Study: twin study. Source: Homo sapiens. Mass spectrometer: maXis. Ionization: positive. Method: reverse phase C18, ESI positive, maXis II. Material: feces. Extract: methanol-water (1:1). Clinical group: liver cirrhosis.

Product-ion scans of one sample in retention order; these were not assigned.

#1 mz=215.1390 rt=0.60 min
215.141 52
198.093 10
196.059 5
192.086 9
190.046 5
189.983 8
178.086 10
172.021 7
169.083 11
168.048 5
160.083 8
155.037 5
150.124 5
150.055 9
136.048 6
124.110 10
116.071 100
109.031 11
86.093 4
85.960 5
83.057 6

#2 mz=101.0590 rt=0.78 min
101.059 100
83.048 38

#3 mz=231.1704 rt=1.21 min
231.173 100
225.991 10
204.989 10
166.063 14
160.082 10
146.174 13
132.100 25
130.068 10
117.074 10
116.071 18
86.092 34

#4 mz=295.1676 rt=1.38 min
293.207 8
287.081 11
280.943 8
264.160 9
253.173 10
250.156 8
249.164 8
239.241 8
237.130 7
236.154 10
204.109 10
202.021 9
167.112 8
167.031 7
158.094 10
153.049 9
137.078 11
136.075 100
135.851 9
114.101 13
86.095 26
86.070 11

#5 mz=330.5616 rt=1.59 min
327.041 9
323.161 9
315.144 11
300.039 23
295.122 9
293.834 10
282.029 57
256.031 10
254.031 9
236.047 10
215.141 23
215.121 10
208.061 45
191.050 11
190.049 12
187.140 14
173.089 10
172.007 9
163.064 17
162.056 100
149.062 9
79.055 9

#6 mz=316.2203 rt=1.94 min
308.154 10
306.059 11
298.184 11
287.115 10
277.133 17
273.840 13
272.164 9
259.028 10
217.152 25
211.137 9
201.119 26
199.145 65
175.084 10
174.134 12
174.095 10
173.131 70
171.150 100
170.062 10
169.081 10
149.062 37
116.070 45
105.030 17

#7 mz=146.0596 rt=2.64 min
146.058 100
119.071 5
118.063 62
117.052 8
91.052 12

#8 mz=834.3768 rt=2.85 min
834.372 5
530.192 8
305.187 20
304.170 4
303.168 9
181.105 8
180.103 100
120.079 10

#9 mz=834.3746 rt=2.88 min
531.201 5
530.197 16
306.187 4
305.187 22
181.105 13
180.101 100
120.079 5

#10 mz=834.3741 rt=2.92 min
531.201 4
530.198 18
305.186 20
181.105 11
180.102 100
138.090 6
121.085 4

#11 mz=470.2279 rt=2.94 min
470.227 7
346.148 16
345.144 100
317.150 8
285.126 7
227.117 6
224.107 4
213.100 10
180.101 5
83.086 4

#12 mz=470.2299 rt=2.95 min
470.227 13
347.156 6
346.148 20
345.143 100
287.139 5
180.103 5

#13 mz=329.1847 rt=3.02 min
329.189 100
287.172 11
278.180 15
275.193 18
267.109 13
258.130 16
231.143 10
231.098 14
222.104 16
183.101 15
176.966 9
174.093 14
173.137 12
173.063 11
164.108 16
155.085 13
145.096 13
139.113 12
132.105 13
123.077 9
118.067 12
112.037 9

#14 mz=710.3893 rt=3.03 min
710.387 100
708.380 27
707.382 9
586.309 26
585.308 30
461.233 10
460.224 35
459.218 17
458.264 7
458.207 16
452.264 6
399.195 7
398.193 9
387.210 7
386.189 6
328.182 19
327.172 8
326.164 12
293.125 21
273.099 6
225.142 7
152.072 8

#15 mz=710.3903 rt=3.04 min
710.389 100
708.441 29
708.377 40
708.342 20
585.305 92
461.220 19
460.223 78
459.213 40
458.208 27
400.203 13
399.187 13
398.188 13
386.191 25
327.174 27
326.161 29
325.158 13
313.150 13
312.148 32
311.142 17
295.138 14
293.123 25
247.122 20

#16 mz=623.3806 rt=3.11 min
623.380 100
621.368 6
499.298 8
498.299 27
374.216 11
373.213 90
345.172 7
337.104 6
314.198 5
313.192 7
285.159 16
271.144 5
227.152 5
225.145 23
213.139 7
208.129 6
197.096 5
194.118 19
193.075 5
184.102 6
180.104 21
152.072 14

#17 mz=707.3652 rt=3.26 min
707.365 100
705.355 8
595.349 13
582.282 11
522.257 9
468.248 7
458.204 7
439.185 11
411.191 7
398.195 8
397.172 12
346.187 7
345.177 8
344.172 8
343.169 6
324.148 11
323.140 10
292.119 13
290.103 12
285.157 9
180.102 6
150.092 9

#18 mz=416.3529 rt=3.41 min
416.356 100
406.756 7
398.332 15
395.207 9
363.325 7
280.121 12
273.224 13
259.171 7
255.217 10
225.088 7
197.133 8
187.139 7
185.130 8
161.134 24
159.115 7
153.073 8
128.057 7
119.081 12
112.114 8
109.102 12
95.088 8
93.068 7

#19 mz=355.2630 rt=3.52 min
355.266 100
353.235 11
319.241 11
294.143 9
261.169 13
254.221 11
245.152 12
229.158 11
225.167 22
213.155 19
193.121 12
175.128 10
160.121 15
159.115 11
147.125 11
145.100 10
141.068 10
133.108 18
131.079 10
121.101 11
117.070 12
105.070 23

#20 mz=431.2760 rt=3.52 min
431.282 100
426.064 12
389.205 10
388.317 10
370.181 22
355.270 11
290.159 12
285.103 15
279.145 21
276.172 11
236.167 11
224.150 18
214.166 18
203.182 14
183.115 10
176.083 10
171.115 13
153.071 11
145.107 19
143.085 10
137.118 11
95.089 15

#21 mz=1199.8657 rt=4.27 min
808.580 15
807.576 35
433.293 15
416.286 23
415.282 100
414.270 7
413.266 24

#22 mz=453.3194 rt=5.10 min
453.320 100
451.347 8
444.423 9
417.302 6
397.246 5
389.310 8
341.239 11
337.232 11
325.173 10
299.189 10
285.219 4
269.079 9
242.083 6
235.216 6
193.088 6
189.165 7
164.038 6
147.104 8
95.085 11
83.084 12

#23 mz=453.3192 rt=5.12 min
453.317 100
451.277 7
400.002 9
362.287 8
357.281 8
349.219 8
335.270 11
325.238 8
286.259 9
271.190 12
207.056 9
174.078 8
169.102 8
166.037 8
165.086 9
164.120 8
140.071 8
135.084 10
129.071 13
117.051 9
95.084 14
91.052 11

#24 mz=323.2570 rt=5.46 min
323.253 100
284.257 10
283.260 14
265.262 12
248.249 15
247.241 19
223.207 11
187.147 11
180.967 10
163.151 15
157.122 22
153.129 14
139.148 12
137.096 12
123.116 10
113.060 14
109.064 10
98.053 9
97.101 14
97.063 17
83.086 23
81.069 21

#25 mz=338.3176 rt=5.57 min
338.317 100
336.308 1
335.080 3
323.124 2
320.258 2
315.165 2
315.133 2
311.683 2
296.159 1
278.245 2
269.297 3
268.299 20
268.173 2
263.236 4
254.274 2
250.142 2
209.083 3
182.923 2
179.040 2
169.982 2
157.893 2
86.056 2

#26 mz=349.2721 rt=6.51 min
349.271 100
347.245 6
337.163 6
259.128 7
241.193 8
227.054 8
217.084 5
196.988 5
179.118 11

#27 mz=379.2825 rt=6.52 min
379.284 100
377.259 4
377.152 7
360.322 6
337.201 5
337.170 4
336.173 8
330.834 5
217.040 4
197.130 4
181.054 5
152.990 4
151.117 4
147.114 4
129.046 8
86.101 7

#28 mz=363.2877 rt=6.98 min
363.288 100
361.714 2
361.334 3
361.307 4
357.238 3
328.900 3
318.269 3
303.009 3
249.112 2
247.170 3
247.093 3
239.056 3
219.086 5
217.086 2
199.138 3
181.144 3
174.128 4
131.990 3
82.025 3

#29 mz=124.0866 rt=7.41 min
124.085 100
83.055 9

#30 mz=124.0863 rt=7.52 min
124.087 100
124.063 7
123.097 5

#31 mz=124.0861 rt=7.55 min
124.086 100
83.062 6

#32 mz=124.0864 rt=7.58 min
124.086 100
124.038 17
123.919 4
123.088 15

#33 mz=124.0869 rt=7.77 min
124.088 100
83.057 7

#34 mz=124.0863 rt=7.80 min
124.086 100
83.062 13

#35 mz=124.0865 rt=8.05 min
124.087 100
83.061 8

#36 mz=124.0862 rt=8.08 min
124.086 100
83.059 4

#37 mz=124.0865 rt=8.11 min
124.498 3
124.199 3
124.088 100
123.962 9

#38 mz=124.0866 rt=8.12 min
124.086 100
107.056 4

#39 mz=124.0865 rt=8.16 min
124.087 100
83.058 3

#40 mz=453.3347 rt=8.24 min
453.334 100
381.161 5
264.005 8
237.105 6
210.118 6
205.053 17
187.036 63
109.112 9

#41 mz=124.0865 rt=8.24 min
124.086 100
83.063 9

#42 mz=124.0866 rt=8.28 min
124.086 100
83.057 7

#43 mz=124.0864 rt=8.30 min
124.089 100
108.058 10

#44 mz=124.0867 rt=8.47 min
124.087 100
84.065 5

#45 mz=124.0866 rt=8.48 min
124.087 100
83.060 3

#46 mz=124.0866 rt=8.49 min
124.119 6
124.087 100
124.040 11

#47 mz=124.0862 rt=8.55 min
124.086 100
107.048 5

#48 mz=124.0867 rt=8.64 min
124.086 100
83.063 2

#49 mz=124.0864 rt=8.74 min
124.086 100
83.058 3

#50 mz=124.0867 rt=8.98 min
124.087 100
83.062 18

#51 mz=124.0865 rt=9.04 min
124.087 100
84.057 3

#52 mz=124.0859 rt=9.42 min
124.086 100
84.044 4

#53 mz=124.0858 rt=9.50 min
124.085 100
107.059 4
94.029 4
84.055 5
83.046 5

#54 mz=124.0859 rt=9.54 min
124.087 100
83.057 7

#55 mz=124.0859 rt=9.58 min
124.088 100
84.044 5

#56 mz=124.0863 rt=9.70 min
124.086 100
83.056 4

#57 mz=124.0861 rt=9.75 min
124.087 100
83.060 7
